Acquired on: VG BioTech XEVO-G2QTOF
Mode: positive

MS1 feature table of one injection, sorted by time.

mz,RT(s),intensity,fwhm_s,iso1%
154.987,237,2.2e2,8,-
167.106,237,1.9e2,3,-
622.267,237,1.2e2,3,-
163.132,237,3.0e2,4,-
974.251,237,2.8e2,6,-
391.154,237,2.2e2,3,-
624.275,237,2.0e2,2,-
183.100,237,1.7e2,11,-
155.106,237,1.6e2,4,-
476.191,237,1.2e2,2,-
370.245,238,3.6e2,4,-
128.950,238,3.3e2,4,-
932.236,238,2.8e2,3,-
571.197,238,1.8e2,4,-
533.264,238,3.8e2,3,-
199.132,238,1.8e2,1,-
254.146,238,1.4e2,2,-
486.236,238,1.4e2,2,-
125.096,238,1.2e2,2,-
137.098,238,1.7e2,3,-
137.095,239,1.9e2,3,-
371.204,239,3.6e2,5,-
186.954,239,3.0e2,22,-
169.973,239,2.5e2,3,-
143.038,239,2.2e2,4,-
604.265,239,1.4e2,3,-
135.080,239,1.2e2,7,-
489.169,239,3.4e2,3,-
289.164,239,2.6e2,2,-
503.186,239,2.6e2,5,-
210.153,239,2.0e2,1,-
916.250,239,1.8e2,5,-
504.200,239,1.8e2,1,-
102.013,239,1.7e2,3,-
211.136,239,1.6e2,1,-
169.085,239,1.5e2,3,-
173.132,239,1.4e2,2,-
629.154,239,1.4e2,1,-
147.931,239,1.2e2,12,-
341.143,239,1.2e2,1,-
419.152,239,1.2e2,2,-
873.337,239,1.1e2,2,-
169.978,239,3.4e2,2,-
916.234,239,3.2e2,2,-
206.084,239,2.2e2,2,-
604.243,239,2.1e2,2,-
235.135,239,1.9e2,3,-
445.139,239,1.4e2,2,-
171.149,239,1.2e2,3,-
199.986,239,1.2e2,9,-
271.153,239,1.1e2,2,-
835.278,240,2.3e2,1,-
209.115,240,1.8e2,6,-
227.125,240,1.7e2,2,-
468.242,240,1.2e2,1,-
130.007,240,3.3e2,2,-
182.983,240,1.6e2,2,-
239.133,240,1.3e2,1,-
110.019,240,3.1e2,7,-
652.249,240,2.6e2,4,-
181.124,240,2.1e2,2,-
633.220,240,1.9e2,2,-
599.195,240,1.8e2,2,-
836.301,240,1.4e2,2,-
252.086,240,1.4e2,4,-
391.147,241,1.6e2,4,-
535.148,241,1.5e2,4,-
855.326,241,1.3e2,2,-
181.048,241,1.3e2,3,-
323.126,241,2.1e2,2,-
303.045,241,1.6e2,3,-
387.196,241,1.2e2,4,-
227.165,241,2.3e2,7,-
341.064,241,2.2e2,4,-
834.277,241,1.6e2,4,-
102.010,241,1.4e2,1,-
652.238,242,3.2e2,3,-
182.985,242,2.7e2,3,-
778.268,242,2.3e2,3,-
857.335,242,1.7e2,3,82
130.966,243,3.6e2,22,-
932.249,243,1.9e2,4,-
154.987,244,2.2e2,10,-
202.951,244,1.3e2,8,-
779.258,244,2.3e2,4,-
224.172,244,1.3e2,7,-
133.100,247,2.7e2,4,-
173.128,247,1.4e2,5,-
899.231,248,4.2e2,3,-
448.098,248,3.2e2,6,-
544.049,248,2.9e2,3,-
190.958,248,1.2e2,6,-
141.958,249,1.4e2,21,-
357.092,249,3.3e2,3,-
625.156,249,2.8e2,5,-
839.301,249,2.5e2,4,-
193.156,249,2.2e2,7,-
695.288,249,1.3e2,6,-
671.168,251,3.4e2,5,-
171.993,251,1.9e2,14,-
175.147,251,1.9e2,6,-
130.008,252,3.9e2,4,-
614.208,252,1.5e2,2,-
823.298,252,1.4e2,6,-
653.151,252,2.8e2,4,-
666.225,252,1.3e2,4,-
595.172,253,4.3e2,4,-
582.221,253,2.7e2,3,-
837.284,253,2.3e2,4,-
181.122,253,1.7e2,5,-
224.163,253,1.6e2,5,-
594.314,253,1.6e2,3,-
182.989,253,1.3e2,2,-
435.160,254,3.3e2,3,-
625.171,254,2.7e2,4,-
325.068,254,2.0e2,2,-
184.987,254,1.7e2,4,-
317.061,254,1.7e2,4,-
217.156,254,1.3e2,5,-
582.188,254,1.2e2,4,-
582.206,255,3.1e2,2,59
636.261,255,1.7e2,3,-
414.235,255,1.9e2,5,-
155.108,255,1.8e2,5,-
636.243,255,1.5e2,5,-
566.213,255,1.3e2,5,-
207.135,256,2.6e2,4,-
128.950,256,2.4e2,4,-
405.128,257,3.5e2,5,-
705.236,257,1.8e2,4,-
197.117,257,4.2e2,5,-
151.110,257,3.0e2,6,-
109.102,257,3.0e2,5,-
207.139,257,1.7e2,6,-
591.148,257,1.6e2,4,-
171.147,257,1.3e2,8,-
225.146,257,1.2e2,9,-
547.205,257,1.2e2,5,-
501.213,258,2.4e2,7,38
143.037,258,1.5e2,16,-
251.167,258,1.3e2,5,-
637.158,260,3.7e2,5,-
655.173,260,3.0e2,5,-
611.179,260,1.3e2,6,-
511.193,260,4.3e2,6,-
655.156,260,2.1e2,9,-
578.402,260,1.7e2,3,-
111.017,261,2.2e2,6,-
197.119,261,1.9e2,3,-
533.203,261,3.1e2,3,-
581.217,261,2.3e2,3,-
135.078,261,1.6e2,2,-
705.230,262,1.7e2,5,-
225.593,262,1.4e2,3,-
153.129,262,1.3e2,3,-
484.194,262,1.2e2,3,-
149.132,262,3.2e2,4,-
563.197,262,2.9e2,5,-
450.118,262,2.8e2,7,-
141.089,262,2.5e2,10,-
406.141,262,1.5e2,2,-
371.154,262,1.4e2,2,-
121.102,262,1.2e2,11,-
155.107,263,1.3e2,2,-
652.246,263,1.2e2,3,-
622.234,263,1.1e2,4,-
112.016,264,3.2e2,2,-
186.953,264,2.6e2,3,-
375.241,264,2.0e2,1,-
627.166,264,1.2e2,6,-
604.272,264,1.2e2,3,-
606.260,265,2.4e2,3,-
141.092,265,2.3e2,6,-
225.150,265,1.5e2,6,-
560.272,265,1.3e2,3,-
110.019,265,3.8e2,2,-
469.149,265,2.4e2,5,-
595.179,265,1.5e2,4,-
479.109,266,3.3e2,4,-
604.260,266,2.0e2,4,-
224.166,266,1.7e2,5,-
469.139,266,1.5e2,6,-
606.247,266,2.1e2,4,-
318.069,266,2.0e2,5,-
817.258,266,1.8e2,5,-
255.156,266,1.7e2,3,-
303.046,266,1.4e2,4,-
609.179,269,2.3e2,6,-
233.116,269,2.2e2,6,-
211.126,269,1.3e2,15,-
220.129,269,4.2e2,4,-
583.222,269,4.2e2,4,-
158.007,269,3.4e2,7,-
182.985,269,2.2e2,6,-
608.287,269,1.6e2,5,-
171.991,269,1.6e2,11,-
188.956,270,1.2e2,8,-
652.242,270,1.4e2,4,-
416.250,272,3.6e2,9,-
637.275,272,1.6e2,8,-
425.121,272,1.3e2,8,-
410.172,273,4.1e2,8,-
149.131,273,2.9e2,5,-
411.153,273,2.0e2,5,-
757.201,274,3.3e2,5,-
301.067,274,2.6e2,5,-
207.136,274,2.4e2,7,-
193.157,274,1.3e2,6,-
624.294,274,4.0e2,4,28
181.122,274,1.7e2,7,-
579.193,274,1.5e2,4,-
527.198,274,1.3e2,10,-
110.017,276,2.8e2,6,-
163.043,276,2.2e2,4,-
610.297,277,2.1e2,4,-
607.809,277,1.7e2,1,-
589.257,277,1.4e2,1,-
590.293,277,2.6e2,2,-
159.064,277,1.3e2,3,-
565.224,277,2.4e2,2,55
853.313,277,1.3e2,3,-
359.150,277,1.3e2,2,-
572.266,277,1.2e2,6,-
128.950,277,3.0e2,4,-
184.987,277,1.5e2,4,-
422.202,277,1.4e2,2,-
565.215,278,1.9e2,5,-
563.185,278,1.2e2,3,-
836.268,278,1.2e2,4,-
609.285,278,2.4e2,2,-
253.141,278,2.1e2,2,-
127.036,278,1.8e2,1,-
467.244,278,1.7e2,10,-
119.085,278,3.5e2,3,-
112.016,278,2.8e2,6,-
588.269,278,2.8e2,4,-
233.117,278,2.4e2,3,-
171.995,278,2.2e2,2,-
402.176,278,1.8e2,2,-
592.286,278,1.7e2,7,-
169.088,278,1.3e2,5,-
197.116,278,1.2e2,8,-
129.016,278,1.1e2,2,-
565.204,278,3.2e2,3,-
625.171,278,3.2e2,4,-
303.055,278,1.7e2,2,-
651.227,278,1.4e2,4,-
149.929,278,1.2e2,3,-
243.088,279,3.4e2,4,-
631.211,279,3.2e2,8,-
581.222,279,2.5e2,1,-
588.256,279,1.9e2,8,-
184.984,279,1.5e2,4,-
567.216,279,1.2e2,2,-
423.105,279,4.2e2,3,-
651.237,279,2.6e2,4,37
629.153,279,2.1e2,3,-
355.101,279,1.9e2,5,-
102.013,279,1.8e2,2,-
582.215,279,1.6e2,2,-
110.020,280,3.9e2,10,-
211.121,280,1.8e2,3,-
465.185,280,1.6e2,2,-
169.977,280,3.2e2,10,-
141.959,280,1.3e2,2,-
186.954,281,2.5e2,9,-
591.288,281,2.1e2,3,-
606.276,282,3.0e2,3,-
662.237,282,1.8e2,3,-
171.994,282,2.5e2,8,-
535.199,282,2.1e2,5,-
606.260,282,1.8e2,5,-
765.293,283,2.7e2,5,-
620.242,283,2.2e2,3,-
625.158,283,1.9e2,6,-
173.154,283,1.2e2,5,-
188.955,283,1.2e2,5,-
527.190,283,4.1e2,1,-
235.135,283,1.7e2,4,-
607.142,283,1.5e2,4,-
835.263,283,1.4e2,5,-
209.154,285,4.2e2,4,-
128.951,285,3.0e2,3,-
133.101,285,2.9e2,6,-
692.226,285,2.9e2,4,-
738.351,285,2.2e2,5,-
169.980,285,2.2e2,4,-
563.212,285,1.6e2,6,-
355.107,285,1.6e2,3,-
731.646,285,1.4e2,5,-
457.198,285,3.2e2,4,-
877.778,285,2.8e2,8,-
636.247,285,1.7e2,4,-
583.223,285,1.5e2,4,47
175.144,285,1.1e2,4,-
606.273,285,3.3e2,5,-
457.216,285,2.5e2,5,-
877.575,285,2.4e2,6,-
112.018,285,2.0e2,5,-
593.163,285,1.2e2,4,-
509.190,286,3.1e2,10,-
427.160,286,3.0e2,3,44
606.284,286,2.7e2,6,-
182.984,286,2.4e2,6,-
609.155,286,1.9e2,6,-
130.011,286,1.6e2,5,-
89.506,286,1.3e2,7,-
509.181,286,3.5e2,10,-
635.233,286,2.9e2,3,-
877.972,286,2.2e2,3,-
199.987,286,1.4e2,4,-
692.248,286,1.2e2,6,-
509.172,287,2.0e2,6,-
125.095,287,1.9e2,14,-
102.011,287,1.6e2,4,-
526.258,287,1.3e2,3,-
606.252,287,1.2e2,5,-
878.362,287,1.1e2,6,-
130.962,287,2.3e2,9,-
817.282,287,1.4e2,5,-
661.241,288,3.8e2,5,-
359.150,288,2.6e2,4,-
211.627,288,1.9e2,3,-
589.248,288,1.4e2,4,-
147.933,288,1.2e2,7,-
571.251,289,3.9e2,8,-
604.253,289,3.0e2,4,-
648.288,289,1.3e2,9,-
449.110,290,4.3e2,8,-
837.291,290,4.2e2,5,-
691.225,290,3.9e2,3,-
630.192,290,1.8e2,6,-
527.197,290,1.8e2,6,-
837.310,290,1.6e2,7,52
625.168,290,1.4e2,4,-
181.123,290,1.3e2,7,-
177.055,290,1.2e2,6,-
562.406,291,2.4e2,6,-
153.125,291,1.7e2,12,-
418.150,291,1.4e2,7,-
602.237,293,3.2e2,6,-
301.628,293,2.8e2,4,-
207.065,293,2.2e2,5,-
355.096,293,2.0e2,10,-
163.045,294,1.8e2,6,-
763.278,294,1.3e2,5,-
602.259,294,1.3e2,5,-
629.253,294,1.4e2,6,-
501.201,295,2.2e2,5,-
502.216,295,1.6e2,3,-
484.202,295,1.2e2,5,-
511.197,295,3.0e2,4,-
655.173,295,1.5e2,3,-
689.225,295,1.3e2,2,-
610.168,295,3.0e2,2,-
581.210,295,2.9e2,2,-
421.181,295,2.8e2,3,-
611.175,295,2.2e2,8,-
549.116,295,2.0e2,1,-
195.136,295,1.6e2,7,-
484.213,295,1.5e2,2,-
323.261,295,1.4e2,2,-
495.167,296,3.2e2,2,27
209.151,296,3.2e2,2,-
133.100,296,3.1e2,1,-
591.154,296,1.8e2,2,-
528.202,296,1.8e2,4,-
593.168,296,1.6e2,3,-
618.240,296,4.3e2,3,-
421.187,296,3.3e2,2,-
495.159,296,2.4e2,2,36
143.038,296,2.0e2,3,-
339.249,296,1.9e2,2,-
149.930,296,1.2e2,2,-
502.270,296,1.2e2,1,-
509.180,297,2.4e2,4,34
545.201,297,2.2e2,8,-
224.165,297,2.0e2,5,-
565.203,297,1.5e2,2,-
680.227,297,1.4e2,2,-
403.176,297,1.2e2,2,-
137.097,297,1.2e2,3,-
154.988,297,1.4e2,10,-
717.305,297,1.3e2,3,-
629.185,297,2.4e2,3,-
581.220,297,1.6e2,2,-
171.995,297,1.4e2,3,-
155.104,297,1.4e2,2,-
621.248,298,3.9e2,1,-
458.204,298,1.6e2,1,-
143.042,298,1.6e2,4,-
112.018,298,2.4e2,2,-
184.984,298,1.4e2,9,-
128.949,299,2.1e2,9,-
630.270,299,3.1e2,4,-
130.963,299,2.9e2,3,-
606.273,299,2.0e2,4,-
169.086,299,1.5e2,3,-
818.285,299,1.2e2,4,-
624.278,299,2.3e2,2,-
